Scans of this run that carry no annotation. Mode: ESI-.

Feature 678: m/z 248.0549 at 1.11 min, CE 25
112.9849 8
118.0503 10
146.9608 31
179.9496 3
180.0664 100
202.0035 88
202.0486 22
203.9832 11
248.0555 8

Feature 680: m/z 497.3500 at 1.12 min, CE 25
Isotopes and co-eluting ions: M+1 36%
85.9455 45
97.1035 58
148.8637 51
170.0768 53
215.7770 100
289.6901 50
293.1757 68
298.3259 56
361.1620 86
403.0765 49
438.7682 60

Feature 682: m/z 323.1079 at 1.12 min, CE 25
88.0791 5
102.9561 85
112.9848 20
170.9436 8
174.9559 15
186.9301 16
254.9222 16
265.1487 100
277.1510 7
301.9467 6
323.1079 14

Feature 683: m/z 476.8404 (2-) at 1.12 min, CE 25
88.7227 73
102.2131 87
112.9850 94
211.5707 70
217.8734 100
777.7506 91

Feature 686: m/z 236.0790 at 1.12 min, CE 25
79.9387 38
87.9245 2
103.9196 8
106.9433 1
132.0482 33
146.9381 3
168.0275 11
176.0426 1
188.1113 13
190.9292 1
192.1152 8
204.1062 2
218.0949 3
236.0789 100

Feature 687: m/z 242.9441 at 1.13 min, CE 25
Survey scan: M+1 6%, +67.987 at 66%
146.9608 23
174.9559 100

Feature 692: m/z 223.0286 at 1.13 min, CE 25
89.0235 7
126.9039 19
133.0979 8
154.8981 68
154.9112 9
155.0459 10
155.0652 31
176.9005 9
187.0277 8
194.9046 19
217.1671 9
217.1887 10
223.0279 100

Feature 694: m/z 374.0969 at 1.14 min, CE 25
98.1181 14
102.9562 32
126.0140 15
134.9433 43
154.0619 16
174.9568 28
175.9617 15
217.8728 14
237.9819 35
238.0160 44
248.8432 16
277.9176 16
328.0906 100
374.0987 24

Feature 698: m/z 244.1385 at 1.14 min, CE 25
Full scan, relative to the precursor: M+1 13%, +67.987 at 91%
112.8653 10
118.0513 11
146.9614 16
147.9640 18
174.9563 27
175.9591 86
176.0094 21
176.0440 100
176.8994 12
200.2262 10
215.0573 23
216.0734 19
229.1453 11
244.1374 13

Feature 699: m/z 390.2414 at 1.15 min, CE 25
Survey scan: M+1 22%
102.9557 7
112.9848 4
118.0497 5
174.9559 7
186.0386 17
237.9805 3
260.0468 10
340.3966 3
390.2411 100

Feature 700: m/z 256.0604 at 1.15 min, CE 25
141.9718 45
154.0610 51
215.8248 100
219.8450 87
256.0605 80

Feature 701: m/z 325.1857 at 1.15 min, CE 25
102.9564 5
104.9533 25
112.9849 8
144.9035 5
174.9555 8
189.0086 9
213.9653 9
213.9842 5
265.1497 18
325.1843 100

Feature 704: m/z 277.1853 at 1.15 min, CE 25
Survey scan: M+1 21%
79.9565 3
164.9271 3
174.9556 3
177.9854 2
208.9541 7
215.0984 4
215.1187 3
219.7798 3
243.9832 3
277.1852 100

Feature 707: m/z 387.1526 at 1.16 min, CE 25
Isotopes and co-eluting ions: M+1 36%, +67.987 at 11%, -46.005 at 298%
166.9241 10
174.9561 9
182.8987 5
216.0723 4
216.1525 5
239.0416 19
245.7941 4
246.0230 4
281.0893 53
299.1007 15
341.1470 100

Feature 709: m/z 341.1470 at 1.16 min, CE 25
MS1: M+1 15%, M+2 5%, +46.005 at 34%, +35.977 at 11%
196.9942 11
239.0418 85
257.0527 11
281.0892 100
299.0998 24
341.1470 64

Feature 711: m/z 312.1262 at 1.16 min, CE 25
100.9671 82
102.9556 36
118.0504 26
140.9581 25
174.9557 68
175.9584 93
176.0094 58
176.0440 53
178.0576 23
215.1843 18
215.2038 26
244.0327 56
244.1375 100
312.1297 45

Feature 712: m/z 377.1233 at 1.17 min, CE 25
104.9532 96
112.9846 44
157.0119 44
214.8731 66
240.9334 27
309.1756 100
320.0564 34
337.9651 29

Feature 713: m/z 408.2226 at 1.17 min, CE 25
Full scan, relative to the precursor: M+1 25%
174.9566 10
203.9822 28
408.2220 100

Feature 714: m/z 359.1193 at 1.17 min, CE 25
135.0447 39
154.8983 49
164.9267 99
174.9550 39
214.7824 34
214.8029 60
239.1087 53
267.1725 100
301.1605 46
301.9368 34
359.1201 61

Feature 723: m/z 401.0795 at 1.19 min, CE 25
112.9848 100
132.0883 6
180.9726 16
241.0566 6
248.9031 9
248.9609 7
287.0326 6
313.0984 30
316.7836 6
317.0212 9
331.1099 56
346.3926 5
357.0894 42
359.0678 6

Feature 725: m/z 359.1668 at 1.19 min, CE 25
82.9765 10
154.8981 21
164.9270 41
174.9557 11
183.0813 10
267.1722 21
323.1481 10
359.1664 100

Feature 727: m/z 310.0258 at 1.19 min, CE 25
155.3769 10
190.5474 10
264.0200 100

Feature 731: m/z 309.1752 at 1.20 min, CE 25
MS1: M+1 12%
96.9592 2
104.9530 9
112.9847 3
122.0267 1
157.0112 1
172.9419 1
174.9553 5
178.9490 3
219.1758 1
262.9276 1
264.0192 2
281.7586 1
309.1751 100

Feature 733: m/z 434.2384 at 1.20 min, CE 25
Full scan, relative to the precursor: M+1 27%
102.9560 2
174.9553 5
243.1953 3
335.1638 2
387.7206 2
434.2381 100

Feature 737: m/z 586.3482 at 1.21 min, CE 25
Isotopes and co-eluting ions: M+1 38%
174.9557 30
215.0157 82
274.7231 31
301.2190 57
526.3244 37
586.3472 100

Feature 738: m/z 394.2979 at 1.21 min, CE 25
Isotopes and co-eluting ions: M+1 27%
134.8546 9
174.9558 100
190.9287 16
217.8855 9
239.2924 9
258.9250 10

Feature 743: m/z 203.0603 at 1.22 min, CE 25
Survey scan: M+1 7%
114.9381 8
116.0497 6
118.9655 9
135.0295 4
156.9987 8
158.9979 4
159.0921 3
161.0130 100
175.9876 5
203.0600 25

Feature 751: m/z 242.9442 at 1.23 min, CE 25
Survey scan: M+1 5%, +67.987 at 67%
146.9607 28
174.9558 100

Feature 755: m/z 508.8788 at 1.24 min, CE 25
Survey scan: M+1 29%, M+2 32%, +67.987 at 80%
174.9559 50
288.9412 6
301.9049 7
304.9150 100
441.1301 9

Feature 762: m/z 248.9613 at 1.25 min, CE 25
112.9849 100
180.9121 11
180.9234 5

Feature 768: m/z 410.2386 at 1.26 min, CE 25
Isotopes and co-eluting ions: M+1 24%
89.9970 3
202.2308 3
223.1821 3
268.8394 3
274.9035 3
325.1818 3
410.2383 100

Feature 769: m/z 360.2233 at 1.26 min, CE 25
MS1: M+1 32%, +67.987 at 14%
166.9244 4
170.0923 3
224.9394 3
330.2151 3
343.9665 3
360.2225 100

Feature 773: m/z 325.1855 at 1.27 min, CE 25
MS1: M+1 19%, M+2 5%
104.9530 3
112.9847 1
144.9053 1
145.8815 1
146.9607 1
174.9553 1
189.0078 2
215.1136 1
325.1853 100

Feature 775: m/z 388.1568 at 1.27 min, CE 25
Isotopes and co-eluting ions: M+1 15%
134.9426 9
164.0351 22
174.9561 28
342.1085 16
388.1570 100

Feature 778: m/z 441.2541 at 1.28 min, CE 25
174.9559 63
181.9759 4
230.9467 4
263.3197 3
304.9153 62
311.1695 9
441.2550 100

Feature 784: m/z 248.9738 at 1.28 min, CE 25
112.9849 80
180.9122 10
180.9237 4
180.9732 3
248.9739 100

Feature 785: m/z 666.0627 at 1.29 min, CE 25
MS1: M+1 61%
84.7736 7
101.4581 7
174.9560 10
216.3243 15
666.0630 100

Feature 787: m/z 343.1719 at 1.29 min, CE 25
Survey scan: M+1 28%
138.9279 23
164.9268 11
174.9555 25
206.9160 37
211.1125 28
275.0562 17
343.1708 100

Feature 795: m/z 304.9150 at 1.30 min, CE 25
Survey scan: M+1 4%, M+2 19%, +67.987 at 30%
146.9607 16
174.9559 100
304.9149 4

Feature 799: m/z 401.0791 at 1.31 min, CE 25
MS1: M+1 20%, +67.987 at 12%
112.9850 100
158.0365 9
180.9728 23
214.9748 25
248.9049 18
264.8765 10
313.0993 32
331.1103 89
357.0888 58

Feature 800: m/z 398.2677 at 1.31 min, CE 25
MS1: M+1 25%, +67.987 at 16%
96.0082 50
114.0189 60
131.0461 19
215.0903 20
283.2397 100

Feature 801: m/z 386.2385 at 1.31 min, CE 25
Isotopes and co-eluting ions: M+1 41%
112.1048 3
112.9847 3
113.9881 2
326.1906 3
386.2385 100

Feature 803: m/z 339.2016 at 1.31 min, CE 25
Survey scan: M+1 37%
78.9486 4
102.9563 7
156.9983 5
203.9828 5
215.8743 6
288.7341 5
339.2015 100

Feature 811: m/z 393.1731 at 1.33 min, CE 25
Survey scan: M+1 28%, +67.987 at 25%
104.9530 5
174.9557 7
213.7972 15
325.1856 100
358.7559 4

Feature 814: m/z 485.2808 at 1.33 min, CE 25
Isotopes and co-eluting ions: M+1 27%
112.9847 12
204.9075 8
216.0558 11
260.1749 7
280.9216 11
459.0537 10
469.2869 8
485.2802 100

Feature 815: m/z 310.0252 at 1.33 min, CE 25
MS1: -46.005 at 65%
86.6849 14
91.3573 16
113.1661 13
168.4338 20
174.9549 32
210.5394 16
264.0192 100

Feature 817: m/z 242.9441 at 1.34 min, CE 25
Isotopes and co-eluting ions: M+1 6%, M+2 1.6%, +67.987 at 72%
146.9607 26
174.9558 100

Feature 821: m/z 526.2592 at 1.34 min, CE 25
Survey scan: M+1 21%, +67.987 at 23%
102.9564 11
112.9851 14
174.9560 16
186.0384 10
214.1094 31
257.2289 20
301.2181 100
301.9449 17
304.9171 10
429.1375 11
511.6737 10

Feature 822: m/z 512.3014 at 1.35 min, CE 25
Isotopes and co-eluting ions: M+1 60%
117.0871 4
174.9552 5
219.7657 5
227.2019 100
452.2807 49

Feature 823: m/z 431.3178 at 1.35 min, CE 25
158.9781 13
164.9269 8
207.1274 5
214.1858 17
294.8885 9
401.3116 8
431.3171 100

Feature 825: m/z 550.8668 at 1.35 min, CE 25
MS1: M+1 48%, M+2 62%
99.1786 16
145.2277 15
214.7057 28
256.5319 18
278.9154 100
307.7707 16
346.9039 23

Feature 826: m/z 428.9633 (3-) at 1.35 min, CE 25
87.0753 51
112.8386 49
128.6545 52
137.2997 59
154.6255 55
157.0116 100
188.8570 60
217.8846 95
247.7757 53
386.7580 61
925.8464 60

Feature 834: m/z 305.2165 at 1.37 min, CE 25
146.9607 19
174.9558 100
305.2164 17

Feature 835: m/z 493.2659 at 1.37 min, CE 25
90.0177 6
96.9594 13
174.9563 12
288.9380 22
465.2537 7
493.2641 100

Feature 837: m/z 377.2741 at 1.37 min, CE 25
90.9036 37
104.9530 59
112.9855 36
174.9554 100
217.8865 42

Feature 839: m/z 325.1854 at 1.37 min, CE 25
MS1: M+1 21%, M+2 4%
104.9531 1
174.9553 1
189.0079 1
213.9804 1
325.1854 100

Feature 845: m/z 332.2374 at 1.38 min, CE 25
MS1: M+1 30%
112.9849 100
150.0721 10
156.1212 12
174.9554 19
264.0202 18
305.9484 10

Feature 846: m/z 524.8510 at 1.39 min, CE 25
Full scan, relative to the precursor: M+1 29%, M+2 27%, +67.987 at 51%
89.0704 17
174.9567 78
192.9780 16
283.2434 20
284.2462 51
287.1891 16
304.9148 69
327.2324 36
328.2374 100
331.2642 20

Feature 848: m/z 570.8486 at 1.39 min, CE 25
80.9324 17
96.0338 17
152.9956 49
174.9566 47
217.8817 18
292.8811 16
304.9161 100
434.8776 25

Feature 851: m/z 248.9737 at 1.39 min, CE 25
112.9849 90
180.9119 11
180.9234 6
248.9739 100

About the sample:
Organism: Homo sapiens
Mass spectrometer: ABI Sciex 6600 TripleTOF
Study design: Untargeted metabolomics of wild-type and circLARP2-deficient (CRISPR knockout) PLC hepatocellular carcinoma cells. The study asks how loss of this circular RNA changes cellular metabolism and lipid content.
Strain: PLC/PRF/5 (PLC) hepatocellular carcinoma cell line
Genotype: circLARP2 knockout
Material: Cultured cells
Sample: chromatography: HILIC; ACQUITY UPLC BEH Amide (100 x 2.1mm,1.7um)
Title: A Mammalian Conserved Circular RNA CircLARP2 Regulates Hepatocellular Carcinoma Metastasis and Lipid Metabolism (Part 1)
